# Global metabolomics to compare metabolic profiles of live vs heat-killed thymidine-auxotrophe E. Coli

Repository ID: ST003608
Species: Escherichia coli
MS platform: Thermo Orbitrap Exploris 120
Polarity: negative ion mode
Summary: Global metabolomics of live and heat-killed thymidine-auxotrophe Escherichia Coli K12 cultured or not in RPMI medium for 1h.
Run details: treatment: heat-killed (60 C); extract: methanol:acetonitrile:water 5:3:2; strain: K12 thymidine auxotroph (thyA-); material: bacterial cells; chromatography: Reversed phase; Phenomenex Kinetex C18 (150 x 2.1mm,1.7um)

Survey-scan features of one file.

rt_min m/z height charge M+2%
2.28 613.560 2.3e5 - -
2.28 539.184 2.1e5 - -
2.28 93.824 2.0e5 - -
2.28 248.973 1.5e5 - -
2.29 552.204 5.5e5 - -
2.29 721.603 2.3e5 - -
2.29 905.564 6.5e5 1 -
2.29 354.203 2.1e5 - -
2.29 389.355 1.4e5 - -
2.30 165.019 2.8e5 - -
2.30 134.897 2.2e5 - -
2.30 704.594 3.0e5 - -
2.30 519.240 2.4e5 - -
2.30 553.206 2.1e5 - -
2.30 918.566 1.6e5 - -
2.30 691.456 1.4e5 - -
2.30 480.119 1.4e5 - -
2.31 408.268 4.3e5 - -
2.31 125.900 3.0e5 - -
2.31 510.237 2.5e5 - -
2.31 160.038 2.5e5 - -
2.31 450.759 1.6e5 - -
2.31 415.081 2.8e5 - -
2.31 821.546 1.6e5 - -
2.31 475.382 1.2e5 - -
2.32 423.074 6.6e5 1 65
2.32 103.040 2.2e5 - -
2.32 147.019 1.9e5 - -
2.32 604.959 4.8e5 - -
2.32 413.231 3.9e5 - -
2.32 87.009 2.6e5 - -
2.32 112.999 2.6e5 - -
2.32 343.181 2.5e5 - -
2.32 717.471 2.1e5 - -
2.32 339.236 1.8e5 - -
2.33 398.258 3.7e5 - -
2.33 703.590 3.1e5 - -
2.33 606.955 2.5e5 - -
2.33 340.203 2.0e5 - -
2.33 678.452 1.3e5 - -
2.33 383.257 5.1e5 - -
2.33 326.188 3.4e5 - -
2.33 341.160 3.0e5 - -
2.33 134.897 2.5e5 - -
2.33 298.157 1.7e5 - -
2.33 669.298 1.4e5 - -
2.33 547.234 1.3e5 - -
2.33 101.024 1.2e5 - -
2.34 417.172 6.4e5 - -
2.34 118.927 5.5e5 - -
2.34 522.222 4.3e5 - -
2.34 458.261 3.8e5 - -
2.34 402.141 3.7e5 - -
2.34 565.246 3.5e5 - -
2.34 568.865 2.9e5 - -
2.34 125.900 2.2e5 - -
2.34 187.098 1.6e5 - -
2.34 524.381 1.5e5 - -
2.34 180.034 1.4e5 - -
2.34 127.341 1.4e5 - -
2.34 248.582 1.4e5 - -
2.34 692.514 1.3e5 - -
2.34 278.050 1.2e5 - -
2.34 91.816 1.2e5 - -
2.34 114.936 1.1e5 - -
2.34 681.551 4.7e5 - -
2.34 408.269 3.4e5 - -
2.34 536.253 2.9e5 - -
2.34 703.511 1.9e5 - -
2.34 720.569 1.8e5 - -
2.34 638.985 1.5e5 - -
2.34 523.341 1.5e5 - -
2.35 527.254 4.6e5 - -
2.35 134.865 3.1e5 - -
2.35 724.582 3.0e5 - -
2.35 171.103 2.1e5 - -
2.35 467.276 1.7e5 - -
2.35 72.993 1.7e5 - -
2.35 297.153 6.6e5 - -
2.35 729.598 4.3e5 - -
2.35 155.002 4.2e5 - -
2.35 365.245 2.9e5 - -
2.35 526.203 2.6e5 - -
2.35 654.980 2.1e5 - -
2.36 382.263 3.4e5 - -
2.36 91.317 3.0e5 - -
2.36 291.200 3.0e5 - -
2.36 127.341 1.6e5 - -
2.36 132.868 4.8e5 - -
2.37 277.184 5.0e5 - -
2.37 381.241 4.6e5 - -
2.37 426.187 3.4e5 - -
2.37 509.386 2.9e5 - -
2.37 551.158 2.3e5 - -
2.37 82.070 1.7e5 - -
2.37 269.212 1.7e5 - -
2.37 351.231 1.6e5 - -
2.37 202.970 1.5e5 - -
2.37 85.294 1.5e5 - -
2.37 248.080 6.7e5 - -
2.37 415.211 6.1e5 - -
2.37 730.602 5.7e5 - -
2.37 614.358 4.5e5 - -
2.37 735.482 4.1e5 - -
2.37 213.186 4.0e5 - -
2.37 519.258 3.1e5 - -
2.37 564.250 2.9e5 - -
2.37 725.585 2.6e5 - -
2.37 136.893 2.6e5 - -
2.37 524.218 2.4e5 - -
2.37 445.230 2.1e5 - -
2.37 110.811 1.7e5 - -
2.37 157.123 1.6e5 - -
2.37 368.249 1.5e5 - -
2.37 91.816 1.5e5 - -
2.37 403.145 1.3e5 - -
2.37 82.293 1.2e5 - -
2.37 673.563 2.2e5 - -
2.37 566.247 1.7e5 - -
2.37 545.264 1.3e5 - -
2.38 299.259 4.1e5 - -
2.38 309.174 1.1e5 - -
2.38 437.304 1.5e5 - -
2.38 248.973 1.3e5 - -
2.39 380.247 2.0e5 - -
2.39 513.238 1.9e5 - -
2.39 81.847 1.4e5 - -
2.39 719.565 1.1e5 - -
2.39 309.202 9.3e4 - -
2.39 691.511 6.1e5 - -
2.39 718.530 5.2e5 - -
2.39 537.394 3.2e5 - -
2.39 509.386 3.1e5 - -
2.39 369.241 2.5e5 - -
2.39 112.015 2.1e5 - -
2.39 569.168 1.8e5 - -
2.39 79.614 1.6e5 - -
2.39 666.318 1.6e5 - -
2.39 721.572 1.4e5 - -
2.39 136.863 1.4e5 - -
2.39 311.981 1.3e5 - -
2.39 149.995 1.2e5 - -
2.40 703.601 4.3e5 - -
2.40 443.222 3.9e5 - -
2.40 307.205 3.8e5 - -
2.40 623.215 3.0e5 - -
2.40 573.323 1.6e5 - -
2.40 396.296 1.4e5 - -
2.40 513.302 1.3e5 - -
2.40 298.156 1.2e5 - -
2.40 180.034 1.0e5 - -
2.40 344.170 6.6e5 - -
2.40 301.166 3.8e5 - -
2.40 365.284 3.3e5 - -
2.40 361.188 3.2e5 - -
2.40 335.236 2.4e5 - -
2.40 285.083 1.7e5 - -
2.41 339.140 5.7e5 - -
2.41 405.135 1.7e5 - -
2.41 227.202 1.5e5 - -
2.41 613.560 1.5e5 - -
2.41 341.043 1.1e5 - -
2.41 201.957 1.1e5 - -
2.41 273.075 1.1e5 - -
2.41 468.234 9.9e4 - -
2.41 447.245 4.8e5 - -
2.41 459.255 4.4e5 - -
2.41 728.595 4.4e5 - -
2.41 580.339 4.0e5 - -
2.41 471.274 3.2e5 - -
2.41 134.866 2.2e5 - -
2.41 779.517 1.8e5 - -
2.41 439.247 1.5e5 - -
2.41 444.262 5.3e5 - -
2.41 91.317 3.6e5 - -
2.41 185.028 3.5e5 - -
2.41 236.096 2.8e5 - -
2.41 518.263 1.9e5 - -
2.41 581.186 1.8e5 - -
2.41 127.341 1.6e5 - -
2.41 701.539 1.6e5 - -
2.41 625.212 1.4e5 - -
2.41 147.019 1.2e5 - -
2.41 577.246 1.2e5 - -
2.41 721.603 1.1e5 - -
2.42 365.244 2.7e5 - -
2.42 751.587 1.5e5 - -
2.42 592.336 1.1e5 - -
2.42 412.237 8.9e4 - -
2.42 297.244 4.9e5 1 -
2.42 611.329 2.4e5 - -
2.42 333.220 1.9e5 - -
2.42 305.191 1.3e5 - -
2.43 369.301 2.5e5 - -
2.43 419.133 1.9e5 - -
2.43 473.271 1.5e5 - -
2.43 753.548 1.5e5 - -
2.43 309.175 1.3e5 - -
2.43 158.871 4.0e5 - -
2.43 225.186 1.9e5 - -
